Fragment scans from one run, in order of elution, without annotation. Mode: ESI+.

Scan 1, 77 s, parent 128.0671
- 128.069 (100%)
- 98.984 (39%)
- 109.027 (37%)
- 100.074 (32%)
- 119.141 (32%)
- 114.970 (31%)

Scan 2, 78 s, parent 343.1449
- 163.075 (100%)
- 105.032 (27%)
- 164.078 (11%)
- 149.059 (5%)
- 106.040 (3%)
- 246.149 (3%)
- 103.071 (3%)
- 172.000 (3%)
- 341.113 (3%)
- 157.125 (3%)
- 102.126 (2%)
- 221.141 (2%)
- 97.060 (2%)
- 149.025 (2%)

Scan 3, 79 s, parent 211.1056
- 149.061 (100%)
- 105.034 (36%)
- 211.105 (21%)
- 150.065 (15%)
- 139.125 (10%)
- 162.980 (9%)
- 122.006 (8%)
- 186.111 (8%)
- 151.068 (7%)
- 84.959 (6%)
- 193.106 (6%)
- 106.033 (6%)
- 116.002 (6%)
- 197.091 (6%)

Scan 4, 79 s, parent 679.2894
- 365.135 (100%)
- 337.105 (65%)
- 366.140 (17%)
- 338.108 (17%)
- 367.143 (4%)
- 339.119 (3%)
- 222.989 (2%)
- 622.052 (2%)
- 471.989 (2%)
- 584.019 (2%)

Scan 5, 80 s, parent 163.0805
- 105.033 (100%)
- 139.982 (21%)
- 106.037 (10%)
- 145.106 (10%)
- 111.029 (9%)
- 159.002 (7%)
- 77.041 (6%)
- 113.961 (5%)

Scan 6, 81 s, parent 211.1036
- 149.059 (100%)
- 105.032 (35%)
- 150.063 (28%)
- 211.104 (24%)
- 143.997 (10%)
- 156.946 (10%)
- 161.053 (9%)
- 147.992 (8%)
- 122.023 (7%)
- 132.966 (7%)
- 152.037 (7%)
- 189.037 (7%)
- 122.097 (6%)
- 150.090 (6%)

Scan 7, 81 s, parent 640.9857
- 337.104 (100%)
- 602.029 (89%)
- 149.062 (78%)
- 334.107 (45%)
- 596.922 (45%)
- 285.066 (38%)
- 282.078 (36%)
- 568.967 (36%)
- 304.881 (35%)
- 427.100 (35%)
- 426.837 (34%)
- 246.100 (33%)
- 601.981 (33%)
- 579.150 (32%)

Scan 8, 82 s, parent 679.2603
- 365.135 (100%)
- 337.104 (57%)
- 366.138 (21%)
- 338.110 (13%)
- 367.139 (5%)
- 365.047 (3%)

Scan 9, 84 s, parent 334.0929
- 149.059 (100%)
- 150.063 (16%)
- 105.034 (7%)

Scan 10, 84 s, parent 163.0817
- 105.033 (100%)
- 124.976 (16%)
- 140.029 (15%)
- 128.021 (12%)
- 116.965 (11%)
- 95.052 (11%)
- 77.037 (9%)
- 114.955 (8%)

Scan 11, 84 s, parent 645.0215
- 149.057 (100%)
- 645.013 (50%)
- 337.110 (38%)
- 334.094 (33%)
- 315.116 (20%)
- 178.993 (19%)
- 442.690 (19%)
- 309.008 (18%)
- 160.993 (17%)
- 641.941 (16%)
- 365.127 (16%)
- 562.590 (15%)
- 602.952 (14%)
- 335.945 (14%)

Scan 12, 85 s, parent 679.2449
- 365.136 (100%)
- 337.104 (51%)
- 366.141 (24%)
- 338.103 (8%)
- 339.110 (2%)
- 337.029 (2%)

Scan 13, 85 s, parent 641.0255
- 602.026 (100%)
- 365.136 (48%)
- 149.057 (37%)
- 287.948 (37%)
- 485.054 (34%)
- 334.093 (32%)
- 337.098 (32%)
- 277.127 (30%)
- 326.040 (30%)
- 338.953 (30%)
- 331.149 (29%)
- 215.017 (29%)
- 493.541 (29%)
- 239.894 (27%)

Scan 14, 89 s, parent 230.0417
- 230.038 (100%)
- 209.060 (17%)
- 153.091 (15%)
- 105.033 (13%)
- 125.050 (11%)
- 150.060 (10%)
- 172.033 (10%)
- 173.995 (9%)
- 201.013 (9%)
- 125.968 (8%)
- 205.938 (8%)
- 149.011 (8%)
- 191.009 (8%)
- 117.962 (8%)

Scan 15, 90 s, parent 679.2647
- 365.135 (100%)
- 337.104 (66%)
- 366.137 (19%)
- 338.107 (18%)
- 367.140 (6%)
- 163.076 (4%)
- 339.117 (3%)
- 285.018 (2%)
- 475.067 (2%)

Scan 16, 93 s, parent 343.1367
- 163.074 (100%)
- 105.034 (29%)
- 164.079 (17%)
- 106.035 (8%)
- 255.065 (3%)
- 164.058 (3%)
- 327.199 (3%)
- 317.961 (2%)
- 131.086 (2%)
- 208.007 (2%)

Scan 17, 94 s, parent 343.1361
- 163.075 (100%)
- 105.033 (17%)
- 164.078 (16%)
- 106.033 (2%)
- 88.040 (2%)

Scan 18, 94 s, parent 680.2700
- 365.136 (100%)
- 337.102 (56%)
- 366.138 (24%)
- 338.111 (12%)
- 622.028 (4%)
- 367.139 (4%)
- 475.044 (2%)

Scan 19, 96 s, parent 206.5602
- 162.056 (100%)
- 190.048 (12%)
- 148.039 (8%)
- 178.999 (5%)
- 188.062 (4%)
- 163.096 (4%)
- 134.068 (4%)
- 146.060 (4%)
- 105.032 (4%)
- 191.055 (4%)
- 189.001 (4%)
- 197.012 (3%)
- 162.015 (3%)
- 197.035 (3%)

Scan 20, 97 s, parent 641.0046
- 641.003 (100%)
- 602.038 (29%)
- 282.029 (27%)
- 325.201 (20%)
- 246.924 (20%)
- 350.959 (18%)
- 391.032 (16%)
- 518.021 (16%)
- 149.056 (15%)
- 244.082 (15%)
- 427.033 (15%)
- 428.953 (15%)
- 465.175 (14%)
- 281.128 (14%)

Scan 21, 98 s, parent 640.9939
- 641.000 (100%)
- 602.023 (92%)
- 394.105 (18%)
- 622.027 (18%)
- 603.008 (17%)
- 562.011 (16%)
- 283.070 (15%)
- 501.172 (15%)
- 329.100 (14%)
- 285.064 (13%)
- 416.119 (13%)
- 244.919 (12%)
- 252.051 (12%)
- 540.904 (12%)

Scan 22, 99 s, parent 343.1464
- 163.075 (100%)
- 105.035 (28%)
- 164.077 (16%)
- 106.036 (4%)
- 327.191 (2%)
- 329.202 (2%)
- 170.076 (2%)

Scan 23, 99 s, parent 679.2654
- 365.135 (100%)
- 337.106 (51%)
- 366.140 (23%)
- 338.109 (18%)
- 367.144 (3%)
- 322.091 (2%)

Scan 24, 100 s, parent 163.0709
- 105.034 (100%)
- 110.052 (14%)
- 124.083 (12%)
- 140.036 (12%)
- 127.098 (10%)
- 116.968 (10%)
- 144.960 (10%)
- 77.042 (8%)

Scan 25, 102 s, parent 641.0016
- 641.003 (100%)
- 602.034 (47%)
- 149.056 (30%)
- 329.954 (29%)
- 337.095 (24%)
- 333.964 (18%)
- 373.106 (17%)
- 325.195 (17%)
- 621.095 (17%)
- 287.959 (16%)
- 318.959 (16%)
- 542.631 (16%)
- 483.297 (16%)
- 603.014 (16%)

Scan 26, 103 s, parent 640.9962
- 602.025 (100%)
- 640.997 (52%)
- 149.060 (33%)
- 305.051 (29%)
- 287.953 (24%)
- 337.097 (23%)
- 581.435 (17%)
- 622.016 (17%)
- 371.979 (16%)
- 363.106 (15%)
- 470.056 (15%)
- 519.005 (15%)
- 179.001 (15%)
- 371.938 (15%)

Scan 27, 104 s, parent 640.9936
- 602.016 (100%)
- 269.997 (38%)
- 638.018 (35%)
- 149.058 (34%)
- 559.505 (34%)
- 269.042 (31%)
- 588.096 (30%)
- 226.056 (28%)
- 243.980 (27%)
- 311.084 (27%)
- 334.085 (27%)
- 381.119 (27%)
- 477.962 (27%)
- 637.969 (27%)

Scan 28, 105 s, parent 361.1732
- 163.075 (100%)
- 105.035 (35%)
- 164.078 (20%)
- 149.062 (9%)
- 283.983 (5%)
- 145.075 (5%)
- 324.128 (5%)
- 261.124 (5%)
- 358.013 (5%)
- 106.038 (5%)
- 348.008 (5%)
- 163.046 (4%)
- 310.026 (4%)
- 150.063 (4%)

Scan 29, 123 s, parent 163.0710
- 163.075 (100%)
- 105.032 (63%)
- 139.980 (15%)
- 130.044 (11%)
- 116.968 (9%)
- 135.037 (7%)
- 106.036 (5%)
- 121.017 (5%)

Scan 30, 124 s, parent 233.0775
- 233.076 (100%)
- 215.024 (13%)
- 105.034 (11%)
- 197.015 (8%)
- 209.063 (7%)
- 106.029 (5%)
- 121.101 (5%)
- 228.134 (4%)
- 177.066 (4%)
- 179.999 (4%)
- 217.080 (4%)
- 178.987 (4%)
- 176.934 (3%)
- 178.961 (3%)

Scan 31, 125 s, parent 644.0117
- 644.013 (100%)
- 641.009 (26%)
- 149.057 (22%)
- 602.019 (19%)
- 334.097 (8%)
- 315.126 (7%)
- 475.159 (7%)
- 291.007 (6%)
- 582.010 (6%)
- 111.053 (6%)
- 334.146 (5%)
- 331.017 (5%)
- 275.913 (5%)
- 161.035 (5%)

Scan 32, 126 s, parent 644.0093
- 644.011 (100%)
- 149.062 (19%)
- 602.019 (17%)
- 641.008 (14%)
- 332.144 (9%)
- 642.014 (8%)
- 158.088 (7%)
- 641.509 (5%)
- 641.233 (5%)
- 316.109 (4%)
- 282.084 (4%)
- 315.127 (4%)
- 209.024 (4%)
- 365.129 (4%)

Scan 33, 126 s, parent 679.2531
- 365.135 (100%)
- 337.104 (43%)
- 366.140 (23%)
- 338.108 (12%)
- 367.146 (2%)

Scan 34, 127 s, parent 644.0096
- 644.010 (100%)
- 149.058 (27%)
- 641.009 (20%)
- 334.094 (19%)
- 602.017 (16%)
- 641.500 (12%)
- 215.024 (10%)
- 638.002 (6%)
- 333.132 (5%)
- 496.233 (5%)
- 333.203 (5%)
- 622.047 (5%)
- 441.906 (5%)
- 475.519 (5%)

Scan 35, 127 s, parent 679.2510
- 365.136 (100%)
- 337.105 (46%)
- 366.138 (12%)
- 338.107 (10%)
- 367.138 (3%)
- 337.029 (2%)

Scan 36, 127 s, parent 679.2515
- 365.136 (100%)
- 337.104 (65%)
- 366.138 (22%)
- 338.105 (13%)
- 367.147 (4%)
- 365.059 (3%)
- 198.019 (3%)

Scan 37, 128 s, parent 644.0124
- 644.012 (100%)
- 149.060 (57%)
- 254.927 (10%)
- 641.014 (9%)
- 582.013 (8%)
- 602.022 (8%)
- 435.255 (7%)
- 641.504 (6%)
- 622.048 (6%)
- 334.094 (6%)
- 513.282 (5%)
- 637.985 (5%)
- 331.216 (5%)
- 410.251 (5%)

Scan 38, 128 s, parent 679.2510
- 365.135 (100%)
- 337.105 (50%)
- 366.138 (27%)
- 338.107 (15%)
- 367.143 (11%)
- 366.091 (2%)
- 368.143 (2%)
- 243.095 (2%)
- 413.924 (2%)

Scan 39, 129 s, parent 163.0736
- 163.073 (100%)
- 105.032 (66%)
- 145.029 (13%)
- 117.035 (12%)
- 120.076 (11%)
- 90.958 (10%)
- 139.014 (9%)
- 131.051 (8%)
- 142.052 (8%)
- 97.992 (7%)
- 106.038 (7%)
- 139.985 (7%)
- 124.088 (7%)
- 89.040 (6%)

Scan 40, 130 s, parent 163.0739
- 163.078 (100%)
- 105.035 (39%)
- 106.037 (10%)
- 128.039 (7%)
- 155.021 (7%)
- 145.044 (6%)
- 129.056 (5%)
- 149.066 (4%)

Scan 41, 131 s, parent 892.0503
- 622.028 (100%)
- 271.031 (47%)
- 623.036 (20%)
- 156.012 (13%)
- 272.033 (7%)
- 477.987 (5%)
- 558.017 (4%)
- 273.028 (4%)
- 540.001 (4%)
- 247.929 (3%)
- 624.028 (3%)
- 475.994 (2%)
- 157.013 (2%)
- 331.958 (2%)

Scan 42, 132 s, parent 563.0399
- 293.012 (100%)
- 294.012 (26%)
- 310.178 (15%)
- 508.067 (13%)
- 251.127 (13%)
- 365.136 (13%)
- 363.003 (12%)
- 156.014 (11%)
- 271.134 (11%)
- 334.035 (10%)
- 334.054 (10%)
- 233.085 (10%)
- 271.009 (10%)
- 402.898 (10%)

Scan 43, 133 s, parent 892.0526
- 622.028 (100%)
- 271.031 (58%)
- 156.011 (19%)
- 623.037 (16%)
- 540.002 (8%)
- 272.034 (6%)
- 621.946 (5%)
- 393.969 (5%)
- 274.930 (5%)
- 273.026 (4%)
- 623.093 (3%)
- 558.016 (3%)
- 557.971 (3%)
- 352.937 (3%)

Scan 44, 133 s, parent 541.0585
- 271.032 (100%)
- 156.013 (34%)
- 272.033 (16%)
- 273.033 (12%)
- 215.018 (10%)
- 108.042 (10%)
- 456.104 (9%)
- 263.085 (8%)
- 487.541 (8%)
- 195.097 (7%)
- 389.056 (7%)
- 412.903 (6%)
- 362.998 (6%)
- 92.042 (6%)

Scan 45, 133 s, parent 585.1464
- 271.031 (100%)
- 156.010 (90%)
- 272.036 (18%)
- 273.031 (8%)
- 337.110 (8%)
- 384.890 (7%)
- 243.941 (7%)
- 377.078 (6%)
- 239.139 (6%)
- 157.016 (6%)
- 237.061 (6%)
- 311.079 (6%)
- 558.017 (6%)
- 163.040 (5%)

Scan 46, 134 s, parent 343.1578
- 163.075 (100%)
- 105.034 (35%)
- 164.079 (20%)
- 149.058 (4%)
- 199.177 (4%)
- 219.112 (3%)
- 99.941 (3%)
- 106.037 (3%)
- 111.082 (3%)
- 320.115 (3%)
- 321.054 (3%)
- 102.059 (2%)
- 116.071 (2%)
- 250.937 (2%)

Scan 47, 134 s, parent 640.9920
- 640.998 (100%)
- 597.937 (41%)
- 149.060 (39%)
- 327.094 (35%)
- 329.147 (34%)
- 602.019 (29%)
- 455.992 (27%)
- 269.936 (26%)
- 267.162 (24%)
- 474.693 (24%)
- 337.096 (23%)
- 475.093 (23%)
- 548.615 (23%)
- 582.011 (23%)

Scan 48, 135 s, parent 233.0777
- 233.079 (100%)
- 105.034 (11%)
- 182.996 (9%)
- 215.018 (9%)
- 217.095 (7%)
- 209.232 (6%)
- 200.023 (6%)
- 131.004 (6%)
- 159.104 (6%)
- 116.980 (5%)
- 231.085 (5%)
- 170.957 (5%)
- 156.017 (5%)
- 209.033 (5%)

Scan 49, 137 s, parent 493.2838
- 493.280 (100%)
- 265.083 (28%)
- 147.046 (17%)
- 409.049 (16%)
- 481.479 (15%)
- 197.113 (12%)
- 259.102 (11%)
- 430.522 (11%)
- 107.050 (11%)
- 129.137 (11%)
- 134.951 (11%)
- 212.171 (11%)
- 420.210 (11%)
- 257.149 (10%)

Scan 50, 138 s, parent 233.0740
- 233.078 (100%)
- 163.043 (11%)
- 215.018 (11%)
- 218.068 (9%)
- 208.976 (7%)
- 179.002 (7%)
- 225.066 (7%)
- 132.071 (6%)
- 197.006 (6%)
- 221.236 (6%)
- 190.983 (6%)
- 217.159 (6%)

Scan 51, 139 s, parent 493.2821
- 493.276 (100%)
- 407.053 (26%)
- 337.095 (24%)
- 265.083 (22%)
- 84.083 (20%)
- 477.255 (16%)
- 422.208 (15%)
- 348.128 (14%)
- 214.197 (13%)
- 322.137 (13%)
- 450.023 (13%)
- 143.999 (12%)
- 182.086 (12%)
- 337.122 (12%)

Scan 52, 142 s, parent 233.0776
- 233.076 (100%)
- 215.021 (12%)
- 197.014 (11%)
- 192.048 (8%)
- 105.033 (7%)
- 106.035 (7%)
- 84.081 (5%)
- 214.147 (5%)
- 228.900 (5%)
- 190.140 (4%)
- 171.960 (4%)
- 171.075 (4%)
- 209.069 (4%)
- 163.071 (3%)

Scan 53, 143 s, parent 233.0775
- 233.078 (100%)
- 105.035 (13%)
- 214.999 (8%)
- 215.026 (8%)
- 218.073 (7%)
- 209.068 (6%)
- 211.111 (5%)
- 199.042 (5%)
- 145.060 (4%)
- 167.019 (4%)
- 167.960 (4%)
- 197.014 (4%)
- 203.934 (4%)
- 204.988 (4%)

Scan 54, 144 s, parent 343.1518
- 163.075 (100%)
- 105.034 (22%)
- 164.077 (11%)
- 182.956 (3%)
- 257.132 (2%)
- 247.106 (2%)
- 288.158 (2%)
- 341.268 (2%)

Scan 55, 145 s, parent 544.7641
- 337.106 (100%)
- 233.078 (23%)
- 338.111 (18%)
- 238.100 (10%)
- 542.181 (9%)
- 468.479 (8%)
- 136.071 (8%)
- 199.096 (8%)
- 540.244 (8%)
- 232.074 (8%)
- 459.233 (8%)
- 155.116 (7%)
- 188.007 (7%)
- 291.939 (7%)

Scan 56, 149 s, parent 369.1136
- 177.054 (100%)
- 145.027 (21%)
- 367.144 (15%)
- 178.056 (10%)
- 150.063 (8%)
- 349.006 (7%)
- 83.049 (5%)
- 313.948 (5%)
- 149.060 (5%)
- 229.928 (5%)
- 360.024 (5%)
- 152.072 (4%)
- 323.358 (4%)
- 214.039 (4%)

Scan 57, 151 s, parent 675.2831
- 365.135 (100%)
- 337.104 (52%)
- 366.137 (13%)
- 338.106 (7%)
- 163.075 (6%)
- 149.061 (5%)
- 343.152 (4%)
- 611.757 (4%)
- 515.072 (4%)
- 371.095 (4%)
- 357.210 (3%)
- 336.934 (3%)
- 228.132 (3%)
- 200.086 (3%)

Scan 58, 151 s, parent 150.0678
- 105.034 (100%)
- 106.037 (20%)
- 128.021 (11%)
- 132.002 (5%)
- 77.027 (4%)
- 141.036 (4%)
- 99.001 (3%)
- 121.992 (3%)
- 123.969 (3%)
- 125.959 (3%)

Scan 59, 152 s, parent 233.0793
- 233.077 (100%)
- 105.034 (13%)
- 218.072 (12%)
- 215.017 (11%)
- 164.022 (10%)
- 210.121 (9%)
- 197.006 (8%)
- 123.042 (7%)
- 178.059 (7%)
- 226.063 (7%)
- 179.001 (6%)
- 119.084 (6%)
- 147.011 (6%)
- 167.947 (6%)

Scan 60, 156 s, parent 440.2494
- 438.240 (100%)
- 147.044 (61%)
- 292.202 (51%)
- 204.101 (35%)
- 440.250 (14%)
- 275.173 (13%)
- 293.202 (9%)
- 119.049 (8%)
- 221.130 (6%)
- 148.044 (5%)
- 438.170 (5%)
- 205.101 (5%)
- 129.140 (4%)
- 294.207 (4%)

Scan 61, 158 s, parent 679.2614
- 365.135 (100%)
- 337.103 (50%)
- 366.140 (24%)
- 338.107 (10%)
- 367.138 (4%)
- 339.115 (3%)
- 622.027 (3%)

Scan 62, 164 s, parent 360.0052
- 163.074 (100%)
- 164.080 (15%)
- 105.032 (11%)
- 175.087 (8%)
- 163.031 (8%)
- 162.061 (7%)
- 271.948 (6%)
- 358.123 (6%)
- 155.019 (6%)
- 315.072 (6%)
- 312.889 (6%)
- 358.172 (6%)
- 116.069 (5%)
- 227.062 (5%)

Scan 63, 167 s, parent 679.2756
- 365.135 (100%)
- 337.103 (55%)
- 366.138 (22%)
- 338.103 (11%)
- 365.081 (3%)

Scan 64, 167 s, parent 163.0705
- 163.074 (100%)
- 105.033 (45%)
- 151.020 (7%)
- 101.092 (5%)
- 147.095 (5%)
- 77.041 (4%)
- 161.018 (4%)
- 109.022 (3%)
- 89.061 (3%)
- 107.069 (3%)
- 148.999 (3%)
- 117.979 (3%)
- 139.004 (3%)
- 139.975 (3%)

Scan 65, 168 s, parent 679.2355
- 365.135 (100%)
- 337.104 (45%)
- 366.139 (19%)
- 338.108 (10%)
- 367.143 (4%)

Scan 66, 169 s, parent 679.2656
- 365.135 (100%)
- 337.102 (68%)
- 366.140 (25%)
- 338.108 (15%)
- 367.142 (3%)
- 367.105 (2%)
- 365.060 (2%)

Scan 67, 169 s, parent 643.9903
- 149.058 (100%)
- 641.003 (76%)
- 602.024 (52%)
- 641.507 (50%)
- 248.994 (32%)
- 315.113 (31%)
- 451.870 (31%)
- 334.110 (31%)
- 406.182 (29%)
- 329.148 (25%)
- 287.072 (24%)
- 596.422 (24%)
- 407.071 (22%)
- 619.965 (21%)

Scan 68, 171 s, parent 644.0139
- 644.010 (100%)
- 149.060 (17%)
- 641.005 (14%)
- 602.025 (9%)
- 163.045 (7%)
- 215.024 (6%)
- 337.100 (6%)
- 315.124 (5%)
- 327.145 (5%)
- 642.009 (4%)
- 242.084 (4%)
- 287.923 (4%)
- 218.240 (4%)
- 470.051 (4%)

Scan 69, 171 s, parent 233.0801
- 233.078 (100%)
- 197.019 (16%)
- 105.030 (11%)
- 209.058 (11%)
- 215.030 (11%)
- 115.046 (9%)
- 160.079 (8%)
- 179.002 (8%)
- 181.011 (8%)
- 177.057 (7%)
- 179.025 (7%)
- 155.067 (7%)
- 218.073 (7%)
- 145.024 (6%)

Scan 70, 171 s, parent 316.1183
- 149.060 (100%)
- 150.061 (10%)
- 105.034 (10%)

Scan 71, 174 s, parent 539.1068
- 337.102 (100%)
- 377.098 (20%)
- 427.740 (17%)
- 342.207 (15%)
- 410.251 (15%)
- 409.005 (15%)
- 463.185 (14%)
- 215.024 (13%)
- 434.251 (13%)
- 437.256 (13%)
- 537.235 (13%)
- 163.038 (13%)
- 186.089 (13%)
- 440.020 (13%)

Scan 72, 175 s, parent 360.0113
- 163.074 (100%)
- 105.035 (16%)
- 164.076 (12%)
- 165.082 (6%)
- 163.042 (5%)
- 199.184 (5%)
- 112.033 (5%)
- 162.042 (4%)
- 86.095 (4%)
- 292.678 (4%)
- 137.977 (4%)
- 193.023 (4%)
- 224.111 (4%)
- 221.124 (4%)

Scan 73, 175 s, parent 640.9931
- 149.061 (100%)
- 334.095 (91%)
- 337.106 (64%)
- 602.017 (64%)
- 273.026 (52%)
- 163.040 (45%)
- 365.133 (39%)
- 601.517 (38%)
- 509.721 (38%)
- 213.121 (35%)
- 254.997 (34%)
- 275.035 (34%)
- 622.024 (33%)
- 563.034 (31%)

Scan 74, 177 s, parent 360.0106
- 163.075 (100%)
- 164.073 (16%)
- 86.100 (12%)
- 105.031 (10%)
- 172.069 (9%)
- 298.242 (9%)
- 261.189 (8%)
- 343.150 (8%)
- 95.086 (7%)
- 169.122 (7%)
- 199.061 (7%)
- 205.040 (6%)
- 347.419 (6%)
- 87.105 (6%)

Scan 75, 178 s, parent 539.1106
- 539.115 (100%)
- 163.037 (32%)
- 377.071 (26%)
- 338.110 (17%)
- 185.023 (17%)
- 378.093 (16%)
- 336.096 (13%)
- 498.510 (11%)
- 180.048 (10%)
- 225.051 (10%)
- 529.688 (10%)
- 164.047 (10%)
- 472.981 (10%)
- 295.050 (9%)

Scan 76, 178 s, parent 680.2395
- 365.135 (100%)
- 337.103 (52%)
- 366.138 (22%)
- 338.109 (15%)
- 367.143 (5%)

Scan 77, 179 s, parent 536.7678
- 527.767 (100%)
- 528.270 (74%)
- 528.769 (41%)
- 377.079 (23%)
- 529.272 (21%)
- 163.060 (19%)
- 487.562 (17%)
- 127.037 (17%)
- 285.072 (14%)
- 414.332 (13%)
- 337.105 (12%)
- 163.039 (11%)
- 378.089 (11%)
- 115.041 (9%)

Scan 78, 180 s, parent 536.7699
- 527.765 (100%)
- 528.266 (62%)
- 528.770 (30%)
- 414.334 (11%)
- 337.101 (10%)
- 377.089 (10%)
- 529.272 (10%)
- 163.040 (9%)
- 487.550 (9%)
- 112.075 (6%)
- 145.025 (6%)
- 338.111 (6%)
- 380.206 (5%)
- 467.145 (4%)

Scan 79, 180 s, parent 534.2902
- 527.765 (100%)
- 528.265 (41%)
- 163.036 (22%)
- 414.341 (14%)
- 105.034 (13%)
- 127.041 (12%)
- 528.769 (8%)
- 529.271 (8%)
- 355.099 (8%)
- 467.129 (7%)
- 164.039 (7%)
- 112.076 (6%)
- 295.102 (6%)
- 480.190 (6%)

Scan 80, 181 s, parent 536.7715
- 527.760 (100%)
- 528.262 (42%)
- 414.339 (15%)
- 337.105 (11%)
- 163.037 (10%)
- 487.544 (10%)
- 528.766 (9%)
- 455.112 (8%)
- 377.084 (7%)
- 536.767 (7%)
- 333.685 (6%)
- 145.058 (6%)
- 133.051 (6%)
- 85.026 (5%)

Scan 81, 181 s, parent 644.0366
- 149.059 (100%)
- 640.997 (91%)
- 602.017 (57%)
- 566.938 (27%)
- 282.082 (25%)
- 334.095 (22%)
- 337.107 (22%)
- 81.036 (22%)
- 244.975 (22%)
- 315.127 (21%)
- 389.074 (21%)
- 640.307 (21%)
- 150.063 (19%)
- 597.406 (18%)

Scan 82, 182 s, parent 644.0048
- 644.008 (100%)
- 640.999 (26%)
- 149.061 (17%)
- 602.026 (12%)
- 641.503 (8%)
- 621.038 (7%)
- 315.125 (7%)
- 337.099 (5%)
- 447.119 (5%)
- 603.010 (5%)
- 333.949 (4%)
- 332.147 (4%)
- 637.961 (4%)
- 218.153 (4%)

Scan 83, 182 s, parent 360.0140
- 163.075 (100%)
- 164.077 (24%)
- 105.034 (14%)
- 358.198 (7%)
- 152.120 (7%)
- 326.850 (7%)
- 149.068 (6%)
- 180.060 (6%)
- 184.991 (6%)
- 163.037 (6%)
- 203.071 (6%)
- 106.042 (6%)
- 205.051 (6%)
- 199.159 (5%)

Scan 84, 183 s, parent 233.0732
- 233.077 (100%)
- 105.034 (19%)
- 215.021 (19%)
- 197.004 (15%)
- 138.064 (12%)
- 121.099 (10%)
- 223.068 (10%)
- 209.094 (10%)
- 156.872 (9%)
- 151.938 (8%)
- 177.016 (8%)
- 207.063 (8%)
- 209.068 (7%)
- 210.955 (7%)

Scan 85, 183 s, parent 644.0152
- 644.011 (100%)
- 149.060 (19%)
- 640.993 (15%)
- 602.020 (12%)
- 641.506 (9%)
- 413.126 (6%)
- 365.137 (6%)
- 331.956 (6%)
- 337.106 (6%)
- 641.467 (6%)
- 150.064 (5%)
- 506.385 (5%)
- 337.077 (5%)
- 386.168 (5%)

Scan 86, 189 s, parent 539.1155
- 539.118 (100%)
- 337.104 (21%)
- 105.030 (16%)
- 203.994 (15%)
- 197.013 (14%)
- 163.035 (13%)
- 527.763 (13%)
- 285.172 (11%)
- 521.120 (10%)
- 338.063 (9%)
- 357.085 (9%)
- 416.100 (9%)
- 503.269 (9%)
- 308.094 (8%)

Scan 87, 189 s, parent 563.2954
- 535.763 (100%)
- 536.262 (69%)
- 295.100 (45%)
- 337.105 (37%)
- 536.766 (34%)
- 490.359 (29%)
- 526.754 (24%)
- 133.055 (23%)
- 457.711 (23%)
- 251.112 (22%)
- 457.200 (22%)
- 276.045 (21%)
- 259.079 (19%)
- 220.108 (18%)

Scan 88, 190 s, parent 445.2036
- 445.204 (100%)
- 185.121 (17%)
- 443.337 (17%)
- 322.184 (16%)
- 385.127 (13%)
- 285.063 (13%)
- 377.799 (12%)
- 169.130 (12%)
- 367.980 (12%)
- 389.180 (12%)
- 206.115 (11%)
- 212.039 (11%)
- 252.940 (11%)
- 333.075 (11%)

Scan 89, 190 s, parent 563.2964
- 535.761 (100%)
- 251.122 (36%)
- 536.264 (34%)
- 536.760 (27%)
- 121.061 (26%)
- 490.338 (26%)
- 527.765 (24%)
- 557.271 (23%)
- 306.894 (21%)
- 365.134 (21%)
- 457.709 (20%)
- 460.115 (20%)
- 493.304 (20%)
- 247.096 (19%)

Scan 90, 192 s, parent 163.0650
- 105.032 (100%)
- 148.057 (10%)
- 84.963 (8%)
- 120.083 (8%)
- 123.969 (8%)
- 136.049 (7%)
- 149.071 (7%)
- 134.067 (7%)
- 146.041 (6%)
- 104.042 (6%)
- 140.054 (6%)
- 135.039 (5%)
- 152.981 (5%)

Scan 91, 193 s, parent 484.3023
- 484.301 (100%)
- 285.060 (18%)
- 438.296 (17%)
- 215.024 (14%)
- 337.103 (14%)
- 110.068 (12%)
- 445.109 (11%)
- 173.077 (11%)
- 339.672 (11%)
- 440.315 (9%)
- 391.114 (9%)
- 354.924 (8%)
- 428.061 (8%)
- 253.151 (7%)

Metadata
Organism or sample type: Homo sapiens
Instrument: impact
Method: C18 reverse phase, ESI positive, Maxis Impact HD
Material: feces
Time: day 2
Clinical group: healthy
Extract: ethanol-water (9:1)
Study: Malawi Legume Study
Accession: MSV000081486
